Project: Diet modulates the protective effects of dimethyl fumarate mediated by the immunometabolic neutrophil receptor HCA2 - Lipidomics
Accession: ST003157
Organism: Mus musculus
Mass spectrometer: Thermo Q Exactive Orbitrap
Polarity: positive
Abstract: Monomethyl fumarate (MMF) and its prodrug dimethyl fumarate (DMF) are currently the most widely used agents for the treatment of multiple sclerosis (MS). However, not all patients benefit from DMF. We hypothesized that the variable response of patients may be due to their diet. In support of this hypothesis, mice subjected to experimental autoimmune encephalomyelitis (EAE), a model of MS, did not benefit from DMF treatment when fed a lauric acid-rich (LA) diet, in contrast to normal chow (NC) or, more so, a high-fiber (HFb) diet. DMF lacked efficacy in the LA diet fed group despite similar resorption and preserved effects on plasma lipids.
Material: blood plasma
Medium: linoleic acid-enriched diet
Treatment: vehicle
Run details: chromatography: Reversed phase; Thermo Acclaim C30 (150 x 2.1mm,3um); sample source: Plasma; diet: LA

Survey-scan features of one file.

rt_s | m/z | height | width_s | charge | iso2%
413 | 791.876 | 3.5e5 | 19 | 3 | -
413 | 1001.685 | 3.3e5 | 20 | - | -
413 | 818.493 | 3.2e5 | 15 | - | -
413 | 807.220 | 3.1e5 | 15 | - | -
413 | 915.503 | 2.9e5 | 10 | - | -
413 | 817.643 | 2.6e5 | 12 | 1 | -
413 | 759.493 | 2.4e5 | 11 | - | -
413 | 790.536 | 2.3e5 | 11 | - | -
413 | 855.239 | 2.2e5 | 37 | - | -
413 | 852.609 | 2.1e5 | 13 | - | -
413 | 1037.463 | 2.1e5 | 8 | - | -
416 | 800.518 | 1.1e7 | 13 | 1 | -
416 | 1372.060 | 2.6e6 | 8 | - | -
416 | 750.503 | 2.1e6 | 14 | 1 | -
416 | 638.451 | 2.0e6 | 11 | 1 | 10
416 | 822.561 | 1.9e6 | 32 | 1 | -
416 | 713.498 | 1.5e6 | 13 | 1 | -
416 | 868.506 | 1.2e6 | 13 | 1 | -
416 | 1475.051 | 1.1e6 | 11 | - | -
416 | 657.532 | 9.8e5 | 11 | 1 | -
416 | 512.466 | 8.5e5 | 11 | 1 | -
416 | 808.585 | 6.1e5 | 17 | - | -
416 | 710.516 | 5.8e5 | 11 | - | -
416 | 670.525 | 4.9e5 | 11 | - | -
416 | 782.497 | 4.6e5 | 24 | - | -
416 | 844.545 | 3.2e5 | 13 | - | -
416 | 549.411 | 3.1e5 | 14 | - | -
416 | 1064.510 | 2.8e5 | 10 | - | -
416 | 821.228 | 2.7e5 | 20 | - | -
416 | 829.611 | 2.2e5 | 21 | - | -
416 | 811.602 | 2.0e5 | 8 | - | -
419 | 772.547 | 4.6e6 | 17 | 1 | -
419 | 1375.021 | 2.3e6 | 8 | 1 | 37
419 | 804.609 | 2.1e6 | 14 | 1 | -
419 | 788.547 | 1.2e6 | 11 | - | -
419 | 1353.039 | 1.0e6 | 11 | - | -
419 | 848.577 | 7.2e5 | 30 | 1 | -
419 | 1535.875 | 6.0e5 | 14 | - | -
419 | 1479.015 | 5.3e5 | 11 | - | -
419 | 846.560 | 4.8e5 | 25 | - | -
419 | 1246.766 | 3.8e5 | 11 | - | -
419 | 816.548 | 3.7e5 | 19 | - | -
419 | 777.200 | 3.6e5 | 19 | - | -
419 | 1519.850 | 3.5e5 | 14 | - | -
421 | 768.474 | 5.5e6 | 14 | 1 | 11
421 | 1210.810 | 3.1e6 | 14 | 1 | 36
421 | 748.547 | 3.1e6 | 19 | 1 | 16
421 | 716.460 | 2.2e6 | 14 | 1 | 16
421 | 783.591 | 2.0e6 | 11 | 1 | 14
421 | 794.529 | 1.4e6 | 17 | 1 | -
421 | 1215.765 | 1.4e6 | 17 | 1 | 32
421 | 641.414 | 1.3e6 | 16 | 1 | -
421 | 678.457 | 1.0e6 | 14 | - | -
421 | 770.530 | 9.0e5 | 23 | 1 | -
421 | 836.462 | 7.2e5 | 14 | 1 | -
421 | 785.464 | 6.4e5 | 20 | 1 | -
421 | 827.594 | 6.3e5 | 25 | - | -
421 | 777.868 | 6.0e5 | 17 | - | -
421 | 758.444 | 5.9e5 | 16 | - | -
421 | 521.380 | 5.3e5 | 11 | - | -
421 | 737.554 | 5.1e5 | 14 | - | -
421 | 766.565 | 5.0e5 | 14 | - | -
421 | 980.173 | 4.2e5 | 21 | 2 | -
421 | 957.657 | 3.5e5 | 19 | 2 | -
424 | 876.549 | 1.1e7 | 14 | 1 | 19
424 | 1394.773 | 1.0e7 | 14 | 1 | 33
424 | 1389.819 | 8.5e6 | 11 | 1 | 33
424 | 1377.983 | 3.3e6 | 14 | 1 | 30
424 | 1356.002 | 2.5e6 | 14 | 1 | 33
424 | 1416.754 | 1.3e6 | 14 | 1 | -
424 | 1554.046 | 1.3e6 | 11 | 1 | -
424 | 1504.029 | 8.9e5 | 14 | 1 | -
424 | 944.536 | 8.3e5 | 14 | - | -
424 | 719.872 | 6.3e5 | 11 | - | -
424 | 892.523 | 5.3e5 | 14 | - | -
424 | 1354.779 | 4.9e5 | 11 | - | -
424 | 926.488 | 4.6e5 | 23 | 1 | -
424 | 935.645 | 3.1e5 | 26 | 2 | -
424 | 904.449 | 2.8e5 | 14 | - | -
427 | 798.562 | 4.9e6 | 25 | 1 | -
427 | 705.550 | 4.0e6 | 9 | 1 | -
427 | 1401.036 | 2.9e6 | 11 | 1 | -
427 | 1403.997 | 2.1e6 | 15 | 1 | -
427 | 494.564 | 1.4e6 | 9 | - | -
427 | 739.511 | 8.2e5 | 20 | 1 | -
427 | 762.525 | 6.6e5 | 14 | 3 | -
427 | 1528.086 | 5.6e5 | 12 | - | -
427 | 1577.100 | 3.8e5 | 18 | - | -
430 | 826.533 | 1.0e7 | 23 | 1 | 17
430 | 874.555 | 2.4e6 | 12 | 1 | -
430 | 1382.016 | 2.1e6 | 12 | 1 | -
430 | 1427.051 | 1.6e6 | 12 | - | -
430 | 791.526 | 1.5e6 | 18 | - | -
430 | 776.574 | 1.4e6 | 42 | 1 | -
430 | 742.477 | 1.1e6 | 18 | 1 | -
430 | 1408.031 | 1.0e6 | 12 | 1 | -
430 | 719.567 | 1.0e6 | 12 | - | -
430 | 896.535 | 8.9e5 | 15 | - | -
430 | 1430.010 | 8.8e5 | 12 | 1 | -
430 | 664.467 | 6.9e5 | 15 | 1 | -
430 | 683.547 | 6.6e5 | 12 | - | -
430 | 1580.062 | 6.5e5 | 15 | 1 | -
430 | 747.850 | 5.4e5 | 20 | 3 | -
430 | 842.507 | 4.8e5 | 48 | 1 | -
430 | 808.509 | 4.2e5 | 15 | - | -
430 | 788.516 | 2.2e5 | 11 | - | -
432 | 553.388 | 6.4e6 | 12 | 1 | -
432 | 794.490 | 3.8e6 | 18 | 1 | 9
432 | 531.407 | 3.1e6 | 12 | 1 | -
432 | 1458.049 | 1.8e6 | 15 | 1 | -
432 | 1480.028 | 1.7e6 | 15 | 1 | -
432 | 634.479 | 1.6e6 | 23 | 1 | -
432 | 1477.069 | 1.2e6 | 15 | 1 | -
432 | 1169.713 | 1.1e6 | 12 | - | -
432 | 1430.834 | 8.8e5 | 12 | 1 | -
432 | 1452.813 | 7.2e5 | 12 | - | -
432 | 843.656 | 3.9e5 | 15 | - | -
432 | 1090.748 | 3.6e5 | 15 | - | -
432 | 936.607 | 2.8e5 | 12 | 1 | -
432 | 624.505 | 2.6e5 | 17 | - | -
436 | 844.505 | 5.2e6 | 15 | 1 | -
436 | 1105.695 | 1.7e6 | 9 | - | -
436 | 792.493 | 1.6e6 | 15 | 1 | -
436 | 1530.046 | 1.5e6 | 15 | 1 | -
436 | 894.521 | 1.1e6 | 26 | 1 | -
436 | 1153.718 | 8.0e5 | 12 | - | -
436 | 1084.718 | 6.6e5 | 9 | - | -
436 | 733.173 | 5.9e5 | 26 | 3 | -
436 | 716.520 | 3.6e5 | 20 | - | -
436 | 668.432 | 2.7e5 | 12 | - | -
439 | 694.522 | 1.9e6 | 12 | - | -
439 | 829.677 | 1.1e6 | 15 | 1 | -
439 | 654.529 | 8.4e5 | 12 | - | -
439 | 858.522 | 6.8e5 | 15 | 1 | -
439 | 718.499 | 6.2e5 | 21 | 3 | -
439 | 861.495 | 6.0e5 | 12 | - | -
439 | 912.495 | 4.6e5 | 12 | - | -
439 | 1398.800 | 4.5e5 | 32 | - | -
439 | 851.660 | 3.9e5 | 12 | - | -
441 | 774.562 | 6.6e6 | 22 | 1 | -
441 | 920.537 | 3.9e6 | 15 | 1 | 15
441 | 630.445 | 3.5e6 | 18 | 1 | -
441 | 727.574 | 1.8e6 | 22 | 1 | -
441 | 796.544 | 1.7e6 | 18 | 1 | -
441 | 1556.061 | 1.6e6 | 22 | 1 | -
441 | 1606.078 | 1.2e6 | 12 | 1 | -
441 | 812.520 | 7.4e5 | 12 | - | -
441 | 764.517 | 4.7e5 | 30 | - | -
441 | 838.594 | 4.1e5 | 12 | - | -
441 | 763.509 | 3.8e5 | 12 | - | -
441 | 1068.732 | 3.4e5 | 15 | 2 | -
441 | 1503.075 | 2.5e5 | 37 | - | -
444 | 870.521 | 3.8e6 | 19 | 1 | -
444 | 590.480 | 1.4e6 | 12 | - | -
444 | 868.522 | 1.3e6 | 15 | 1 | -
444 | 1506.046 | 1.3e6 | 18 | 1 | -
444 | 1632.093 | 1.2e6 | 20 | 1 | -
444 | 818.506 | 1.2e6 | 19 | 1 | -
444 | 780.492 | 1.1e6 | 13 | - | -
444 | 1154.790 | 5.2e5 | 18 | - | -
444 | 703.823 | 5.2e5 | 18 | 3 | -
444 | 938.507 | 5.1e5 | 15 | - | -
444 | 1179.800 | 3.7e5 | 13 | - | -
448 | 1532.062 | 5.5e6 | 16 | 1 | -
448 | 677.558 | 5.5e6 | 16 | 1 | -
448 | 1561.101 | 4.7e6 | 20 | - | -
448 | 1582.079 | 4.7e6 | 16 | 1 | -
448 | 768.493 | 4.1e6 | 16 | 1 | -
448 | 429.371 | 2.0e6 | 20 | 1 | -
448 | 1142.292 | 1.5e6 | 13 | 2 | -
448 | 810.477 | 1.3e6 | 13 | - | -
448 | 699.540 | 1.3e6 | 16 | 1 | -
448 | 1167.299 | 1.2e6 | 16 | 2 | -
448 | 693.445 | 1.1e6 | 16 | - | -
448 | 1600.049 | 1.1e6 | 23 | 1 | -
448 | 573.487 | 9.9e5 | 16 | - | -
448 | 1456.031 | 7.9e5 | 15 | 1 | -
448 | 1046.717 | 7.7e5 | 15 | 2 | -
448 | 784.564 | 7.2e5 | 15 | - | -
448 | 1434.047 | 6.7e5 | 15 | 1 | -
448 | 1192.307 | 6.4e5 | 13 | 2 | -
448 | 1201.795 | 5.5e5 | 13 | - | -
448 | 830.462 | 5.5e5 | 12 | - | -
448 | 810.594 | 5.0e5 | 15 | - | -
448 | 884.534 | 4.9e5 | 29 | - | -
450 | 1460.066 | 1.2e7 | 13 | 1 | 43
450 | 1482.047 | 1.2e7 | 13 | 1 | 58
450 | 820.506 | 1.1e7 | 16 | 1 | 11
450 | 798.562 | 8.4e6 | 16 | 1 | -
450 | 623.502 | 5.0e6 | 13 | 1 | -
450 | 730.484 | 2.6e6 | 13 | - | -
450 | 900.557 | 1.8e6 | 20 | - | -
450 | 820.544 | 1.7e6 | 13 | 1 | -
450 | 888.491 | 1.5e6 | 13 | 1 | -
450 | 1551.041 | 1.4e6 | 15 | - | -
450 | 837.494 | 1.3e6 | 16 | 1 | -
450 | 905.515 | 9.2e5 | 10 | - | -
450 | 834.521 | 7.4e5 | 10 | - | -
450 | 1024.705 | 6.7e5 | 19 | 2 | -
450 | 1651.069 | 5.5e5 | 27 | - | -
